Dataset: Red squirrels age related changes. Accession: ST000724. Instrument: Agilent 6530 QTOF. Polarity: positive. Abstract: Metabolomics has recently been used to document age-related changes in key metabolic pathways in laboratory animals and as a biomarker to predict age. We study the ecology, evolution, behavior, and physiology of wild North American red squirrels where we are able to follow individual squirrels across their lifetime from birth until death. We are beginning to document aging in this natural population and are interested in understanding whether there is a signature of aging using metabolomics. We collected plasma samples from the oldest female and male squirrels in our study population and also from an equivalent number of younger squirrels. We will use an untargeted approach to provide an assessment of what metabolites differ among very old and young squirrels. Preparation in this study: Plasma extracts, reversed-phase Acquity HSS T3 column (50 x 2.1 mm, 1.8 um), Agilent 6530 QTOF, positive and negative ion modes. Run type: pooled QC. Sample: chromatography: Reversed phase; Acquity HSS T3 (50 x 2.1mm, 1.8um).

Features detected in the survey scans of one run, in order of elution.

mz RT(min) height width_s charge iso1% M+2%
850.426 19.42 4.5e3 9 - - -
239.095 19.42 7.5e3 5 2 33 -
263.200 19.42 7.3e3 5 1 18 -
847.939 19.42 4.8e3 4 - - -
265.178 19.42 3.8e3 4 - - -
403.214 19.42 3.7e3 5 - - -
665.374 19.42 3.6e3 3 1 45 -
972.072 19.42 3.5e3 5 - - -
313.093 19.42 3.1e3 5 - - -
492.146 19.42 2.8e3 5 - - -
483.197 19.42 2.5e3 5 - - -
456.260 19.43 1.2e4 5 1 34 -
440.292 19.43 1.1e4 5 1 26 -
523.186 19.43 4.5e3 6 1 37 -
493.153 19.43 3.8e3 5 - - -
316.232 19.43 2.7e3 4 - - -
400.306 19.44 7.8e3 6 1 27 -
421.224 19.44 3.5e3 6 - - -
437.195 19.46 6.9e3 5 - - -
634.417 19.47 9.1e3 6 1 38 10
872.949 19.47 6.5e3 14 - - -
529.314 19.47 4.7e3 5 1 33 -
435.288 19.47 2.7e3 3 - - -
406.224 19.47 2.4e3 6 - - -
848.560 19.48 5.1e3 5 - - -
389.199 19.48 4.4e3 6 1 26 -
307.156 19.48 7.3e3 6 1 21 -
873.078 19.48 5.5e3 15 - - -
997.942 19.48 3.4e3 18 - - -
755.395 19.48 2.8e3 3 - - -
335.223 19.49 5.5e3 6 1 27 -
271.135 19.49 2.9e3 4 - - -
848.434 19.50 7.4e3 15 - - -
997.377 19.50 7.0e3 15 - - -
848.549 19.50 5.4e3 3 - - -
277.179 19.50 3.0e3 5 - - -
357.206 19.50 2.6e3 7 - - -
969.497 19.51 1.3e4 15 - - -
848.188 19.51 1.2e4 14 - - -
997.659 19.51 6.7e3 15 - - -
288.253 19.51 5.9e3 5 - - -
253.216 19.51 5.2e3 4 1 17 -
873.198 19.51 4.1e3 14 - - -
191.179 19.51 3.6e3 5 - - -
754.165 19.51 3.4e3 10 - - -
848.687 19.51 3.1e3 11 - - -
309.205 19.52 8.9e3 5 1 19 -
969.636 19.52 8.8e3 15 - - -
997.516 19.52 7.0e3 15 - - -
997.221 19.52 5.5e3 7 - - -
874.441 19.52 4.0e3 9 - - -
754.055 19.52 3.7e3 13 - - -
998.079 19.52 2.9e3 10 - - -
848.313 19.53 1.0e4 14 - - -
331.189 19.53 9.9e3 4 1 19 -
972.356 19.53 2.5e3 12 - - -
754.275 19.53 2.4e3 13 - - -
753.947 19.53 4.3e3 10 - - -
235.168 19.53 3.8e3 6 - - -
969.920 19.53 3.6e3 9 - - -
969.778 19.54 5.6e3 9 - - -
848.814 19.54 2.4e3 5 - - -
848.067 19.55 1.1e4 13 - - -
997.234 19.55 4.3e3 7 - - -
848.681 19.55 3.0e3 8 - - -
970.076 19.56 2.4e3 7 - - -
139.967 19.56 2.4e3 22 - - -
512.335 19.58 9.1e3 5 1 31 -
534.317 19.58 4.7e3 5 1 34 -
755.497 19.58 2.4e3 5 - - -
338.267 19.59 6.3e3 4 - - -
359.219 19.59 4.5e3 5 1 31 -
317.223 19.59 2.4e3 5 - - -
335.235 19.60 5.2e3 3 - - -
874.578 19.60 2.7e3 4 - - -
458.348 19.62 3.7e3 5 - - -
129.982 19.62 2.8e3 20 - - -
850.189 19.63 3.8e3 6 - - -
231.138 19.63 2.8e3 4 - - -
303.157 19.63 1.4e4 5 1 22 -
263.166 19.63 3.5e3 4 - - -
140.989 19.63 3.5e3 5 - - -
289.179 19.63 2.7e3 7 - - -
999.232 19.63 2.6e3 8 - - -
265.177 19.64 3.4e3 12 - - -
872.700 19.64 2.4e3 7 - - -
798.214 19.65 6.0e3 5 - - -
799.314 19.66 2.6e3 6 - - -
298.275 19.66 2.5e3 5 - - -
947.670 19.67 3.4e3 8 - - -
371.209 19.68 2.9e3 6 - - -
565.305 19.68 3.2e3 5 1 45 -
983.679 19.69 5.6e3 4 1 66 32
798.187 19.70 7.5e3 8 - - -
253.216 19.72 4.5e3 4 - - -
606.341 19.73 6.5e3 6 1 34 -
842.489 19.73 6.0e3 3 - - -
288.254 19.73 5.0e3 5 - - -
295.225 19.73 3.9e3 4 - - -
313.238 19.73 3.5e3 5 - - -
